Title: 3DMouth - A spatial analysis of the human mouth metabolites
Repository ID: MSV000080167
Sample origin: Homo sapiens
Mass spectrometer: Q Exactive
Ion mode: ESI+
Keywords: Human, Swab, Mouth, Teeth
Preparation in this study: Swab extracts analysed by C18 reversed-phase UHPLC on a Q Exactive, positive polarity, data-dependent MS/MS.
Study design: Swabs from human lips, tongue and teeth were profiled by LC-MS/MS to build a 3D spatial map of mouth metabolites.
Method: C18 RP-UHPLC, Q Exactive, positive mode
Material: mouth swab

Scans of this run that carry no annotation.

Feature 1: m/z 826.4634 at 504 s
TALL (20-100%): 103.0756 / 147.1013 / 225.0425
MEDIUM (5-20%): 89.0601 / 91.0578 / 133.0858 / 147.0470 / 226.0428 / 237.0787 / 309.2782
SHORT (0-5%): 87.0445 / 104.0789 / 115.0754 / 191.0731 / 227.0211 / 826.4634

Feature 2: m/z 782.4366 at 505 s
TALL (20-100%): 103.0756 / 147.1013 / 225.0425
MEDIUM (5-20%): 89.0601 / 91.0578 / 133.0858 / 147.0470 / 226.0429 / 237.0788
SHORT (0-5%): 95.0162 / 104.0788 / 227.0219 / 309.2780 / 782.4368

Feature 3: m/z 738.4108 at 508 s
TALL (20-100%): 103.0757 / 147.1014 / 225.0426
MEDIUM (5-20%): 89.0601 / 91.0578 / 147.0471 / 226.0431 / 237.0787 / 738.4106
SHORT (0-5%): 104.0789 / 133.0859 / 191.0732 / 227.0220

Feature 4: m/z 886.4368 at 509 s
TALL (20-100%): 89.0601 / 91.0578 / 103.0757 / 147.1014 / 285.0091 / 309.2783 / 355.0694 / 356.0698
MEDIUM (5-20%): 104.0789 / 133.0858 / 155.0700 / 268.9773 / 286.0096 / 303.0197 / 310.2818 / 357.0679 / 373.0801
SHORT (0-5%): 87.0446 / 117.0910 / 374.0795

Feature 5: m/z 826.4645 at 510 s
TALL (20-100%): 103.0757 / 147.1014 / 225.0426 / 309.2782
MEDIUM (5-20%): 89.0601 / 91.0578 / 104.0790 / 133.0859 / 147.0471 / 193.0968 / 226.0431 / 355.0697
SHORT (0-5%): 87.0445 / 95.0163 / 155.0702 / 227.0248 / 285.0093 / 356.0696 / 826.4666

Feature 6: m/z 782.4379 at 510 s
TALL (20-100%): 103.0756 / 147.1013 / 225.0425
MEDIUM (5-20%): 89.0601 / 91.0578 / 133.0858 / 147.0470 / 226.0428 / 237.0788 / 309.2782
SHORT (0-5%): 104.0789 / 115.0755 / 191.0731 / 227.0219 / 782.4363

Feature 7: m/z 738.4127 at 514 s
TALL (20-100%): 103.0756 / 147.1014 / 225.0426
MEDIUM (5-20%): 89.0601 / 91.0578 / 104.0789 / 147.0470 / 226.0430 / 237.0788 / 738.4113
SHORT (0-5%): 133.0859 / 191.0731

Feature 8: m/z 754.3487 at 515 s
TALL (20-100%): 91.0578 / 103.0756 / 285.0092 / 355.0694 / 356.0699
MEDIUM (5-20%): 89.0601 / 133.0858 / 147.1014 / 268.9777 / 286.0094 / 303.0196 / 309.2782 / 357.0677 / 373.0799 / 374.0801
SHORT (0-5%): 287.0072

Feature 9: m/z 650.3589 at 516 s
TALL (20-100%): 103.0757 / 147.1014
MEDIUM (5-20%): 89.0602 / 207.0865 / 225.0426 / 237.0788
SHORT (0-5%): 91.0578 / 104.0789 / 255.0896 / 281.1050

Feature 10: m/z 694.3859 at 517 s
TALL (20-100%): 103.0757 / 147.1014 / 225.0426
MEDIUM (5-20%): 89.0602 / 91.0578 / 104.0790 / 147.0470 / 237.0787
SHORT (0-5%): 207.0865 / 226.0429 / 255.0895 / 694.3851

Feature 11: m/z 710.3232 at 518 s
TALL (20-100%): 91.0578 / 103.0757 / 285.0093 / 309.2783 / 355.0695 / 356.0699
MEDIUM (5-20%): 89.0601 / 133.0858 / 147.1014 / 268.9777 / 286.0097 / 287.0078 / 303.0197 / 310.2816 / 357.0676 / 373.0801 / 374.0804

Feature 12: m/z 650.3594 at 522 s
TALL (20-100%): 103.0757 / 147.1014
MEDIUM (5-20%): 89.0601 / 91.0578 / 207.0865 / 225.0426 / 237.0788 / 309.2782
SHORT (0-5%): 104.0790 / 147.0471 / 255.0894 / 281.1053

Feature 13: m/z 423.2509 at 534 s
TALL (20-100%): 116.9721 / 116.9845 / 131.0001 / 145.0156 / 158.9969 / 173.0106 / 174.9900 / 176.9877 / 177.0078 / 185.0107 / 187.0287 / 189.0055 / 191.0035 / 195.0674 / 199.0260 / 203.0209 / 341.1980 / 359.2085 / 360.2113 / 361.2046 / 377.2191 / 395.2301
MEDIUM (5-20%): 103.0757 / 143.0000 / 157.0157 / 167.0386 / 170.9949 / 175.0073 / 179.0033 / 181.0521 / 191.0236 / 213.0418 / 217.0398 / 358.2118 / 378.2223 / 379.2158

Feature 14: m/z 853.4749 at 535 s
TALL (20-100%): 103.0757 / 147.1014 / 270.3151
MEDIUM (5-20%): 89.0601 / 95.0162 / 104.0791 / 133.0859 / 147.0471 / 155.0702 / 200.2403 / 219.0757 / 225.0426 / 271.3192 / 309.2789 / 397.2116 / 423.1614 / 453.3076 / 853.4818
SHORT (0-5%): 87.0446 / 121.0649 / 359.2051

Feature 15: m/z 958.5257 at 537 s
TALL (20-100%): 103.0757 / 147.1014
MEDIUM (5-20%): 89.0602 / 104.0791 / 147.0470 / 270.3154 / 299.0613
SHORT (0-5%): 95.0163 / 167.0553 / 225.0421

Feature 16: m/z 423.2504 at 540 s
TALL (20-100%): 116.9733 / 116.9859 / 131.0001 / 145.0156 / 158.9950 / 173.0106 / 174.9901 / 177.0078 / 181.0522 / 185.0106 / 187.0288 / 189.0055 / 191.0036 / 191.0237 / 203.0210 / 341.1977 / 359.2086 / 360.2120 / 361.2041 / 377.2195 / 395.2299
MEDIUM (5-20%): 143.0001 / 157.0157 / 167.0365 / 170.9972 / 175.0075 / 176.9878 / 179.0008 / 195.0676 / 199.0261 / 213.0418 / 217.0399 / 237.1146 / 358.2110 / 378.2221 / 379.2149

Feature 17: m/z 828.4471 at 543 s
TALL (20-100%): 103.0757 / 147.1014
MEDIUM (5-20%): 89.0602 / 104.0791 / 147.0490
SHORT (0-5%): 91.0578 / 95.0163 / 133.0860 / 225.0425

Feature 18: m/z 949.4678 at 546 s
TALL (20-100%): 103.0756 / 949.4658
MEDIUM (5-20%): 89.0610 / 95.0163 / 104.0801 / 133.0858 / 147.0469 / 147.1013 / 270.3151
SHORT (0-5%): 91.0581 / 155.0704

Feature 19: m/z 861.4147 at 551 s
TALL (20-100%): 103.0757 / 861.4137
MEDIUM (5-20%): 89.0602 / 133.0858 / 147.1014
SHORT (0-5%): 87.0446 / 95.0164 / 104.0789 / 147.0471

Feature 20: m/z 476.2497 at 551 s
TALL (20-100%): 155.0701 / 173.0829 / 200.2369 / 433.2072 / 434.2105
MEDIUM (5-20%): 90.9780 / 103.0763 / 111.0448 / 156.0746 / 201.2433 / 217.1104 / 251.0497 / 363.1776 / 389.1861
SHORT (0-5%): 347.1810 / 403.2432

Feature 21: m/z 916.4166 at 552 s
TALL (20-100%): 91.0578 / 103.0757 / 147.1014 / 359.0279 / 360.0284 / 429.0883
MEDIUM (5-20%): 89.0602 / 133.0859 / 147.0471 / 149.0445 / 167.0553 / 225.0425 / 342.9969 / 361.0257 / 430.0888 / 431.0873
SHORT (0-5%): 95.0163 / 104.0789 / 270.3151 / 341.0163

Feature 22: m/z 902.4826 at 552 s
TALL (20-100%): 103.0757 / 147.1014
MEDIUM (5-20%): 89.0602 / 104.0790 / 133.0860 / 147.0471 / 167.0553 / 299.0613 / 300.0616
SHORT (0-5%): 87.0445 / 95.0163 / 225.0427 / 301.0592

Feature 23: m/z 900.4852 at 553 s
TALL (20-100%): 103.0757 / 147.1014
MEDIUM (5-20%): 89.0602 / 95.0163 / 104.0802 / 133.0859 / 147.0471 / 167.0553 / 225.0427 / 299.0612
SHORT (0-5%): 87.0446 / 91.0579 / 149.0447 / 171.1378 / 255.2314 / 300.0619

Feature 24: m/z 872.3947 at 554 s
TALL (20-100%): 91.0578 / 103.0757 / 147.1014 / 167.0553 / 359.0279 / 360.0284 / 429.0882 / 430.0891
MEDIUM (5-20%): 89.0601 / 133.0859 / 147.0470 / 149.0445 / 225.0428 / 341.0169 / 342.9963 / 361.0257 / 431.0867
SHORT (0-5%): 95.0162 / 104.0789

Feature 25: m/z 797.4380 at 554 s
TALL (20-100%): 103.0757 / 147.1015
MEDIUM (5-20%): 89.0602 / 91.0579 / 95.0163 / 104.0791 / 133.0859 / 147.0472 / 225.0427

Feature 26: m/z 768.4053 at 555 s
TALL (20-100%): 103.0756 / 147.1014
MEDIUM (5-20%): 147.0471 / 167.0552 / 237.0788 / 299.0612
SHORT (0-5%): 89.0601 / 104.0789 / 225.0426 / 311.0972

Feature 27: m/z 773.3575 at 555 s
TALL (20-100%): 103.0757 / 773.3599
MEDIUM (5-20%): 89.0601 / 147.1014
SHORT (0-5%): 87.0446 / 91.0578 / 95.0163 / 104.0789 / 133.0856 / 147.0470 / 225.0421 / 491.2817

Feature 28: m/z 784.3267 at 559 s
TALL (20-100%): 91.0578 / 103.0757 / 147.1014 / 359.0279 / 360.0284 / 429.0883
MEDIUM (5-20%): 89.0601 / 95.0163 / 104.0790 / 133.0859 / 147.0470 / 167.0553 / 225.0426 / 342.9969 / 361.0258 / 430.0887 / 431.0862
SHORT (0-5%): 149.0447 / 184.0731 / 447.3473

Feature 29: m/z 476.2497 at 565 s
TALL (20-100%): 155.0701 / 173.0831 / 200.2371 / 201.2408 / 217.1073 / 433.2064 / 434.2090
MEDIUM (5-20%): 111.0454 / 127.0765 / 389.1804
SHORT (0-5%): 156.0752

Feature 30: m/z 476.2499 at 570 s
TALL (20-100%): 155.0701 / 200.2371 / 433.2067
MEDIUM (5-20%): 111.0452 / 173.0805 / 201.2409 / 217.1067 / 389.1866 / 434.2089
SHORT (0-5%): 130.1605 / 156.0751

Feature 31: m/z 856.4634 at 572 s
TALL (20-100%): 103.0757 / 147.1014
MEDIUM (5-20%): 89.0602 / 91.0580 / 95.0163 / 104.0790 / 133.0860 / 147.0472
SHORT (0-5%): 225.0425 / 299.0612

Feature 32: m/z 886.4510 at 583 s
TALL (20-100%): 103.0757 / 147.1014
MEDIUM (5-20%): 89.0601 / 91.0578 / 147.0471 / 167.0553 / 239.0947 / 299.0614
SHORT (0-5%): 95.0163 / 104.0789 / 237.0789

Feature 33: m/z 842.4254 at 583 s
TALL (20-100%): 103.0757 / 147.1014
MEDIUM (5-20%): 89.0602 / 91.0578 / 147.0471 / 167.0554 / 237.0790 / 239.0948 / 299.0612
SHORT (0-5%): 104.0790 / 225.0423

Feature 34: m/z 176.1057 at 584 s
TALL (20-100%): 82.0531 / 95.0608 / 134.0713 / 135.0791 / 176.1056
MEDIUM (5-20%): 93.0452 / 94.0530 / 108.0684 / 120.0557 / 136.0856 / 153.0895 / 161.0820
SHORT (0-5%): 83.0610 / 122.0714 / 136.0741

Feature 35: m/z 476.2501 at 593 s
TALL (20-100%): 155.0701 / 200.2370 / 201.2403 / 433.2065
MEDIUM (5-20%): 111.0456 / 156.0747 / 173.0810 / 217.1102 / 389.1881 / 434.2104

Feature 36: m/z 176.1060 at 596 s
TALL (20-100%): 82.0531 / 95.0608 / 134.0712 / 135.0791 / 176.1056
MEDIUM (5-20%): 93.0452 / 94.0530 / 108.0685 / 120.0557 / 122.0714 / 136.0740 / 136.0857 / 153.0895 / 161.0819
SHORT (0-5%): 83.0609 / 110.0715 / 137.0820 / 149.0821

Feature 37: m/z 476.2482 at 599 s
TALL (20-100%): 155.0701 / 200.2371 / 201.2406 / 433.2059
MEDIUM (5-20%): 111.0456 / 173.0809 / 217.1072 / 389.1806 / 434.2084

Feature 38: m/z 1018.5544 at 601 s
TALL (20-100%): 103.0757 / 147.1014
MEDIUM (5-20%): 89.0602 / 95.0163 / 104.0790 / 133.0857 / 147.0470
SHORT (0-5%): 91.0578 / 225.0462 / 299.0614

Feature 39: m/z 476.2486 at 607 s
TALL (20-100%): 155.0702 / 200.2372 / 201.2404 / 433.2069
MEDIUM (5-20%): 111.0453 / 173.0833 / 217.1070 / 389.1883 / 434.2086

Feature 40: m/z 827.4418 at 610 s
TALL (20-100%): 103.0757 / 147.1014
MEDIUM (5-20%): 89.0602 / 91.0578 / 95.0164 / 104.0790 / 133.0875 / 147.0470 / 225.0430 / 281.2472 / 299.0620
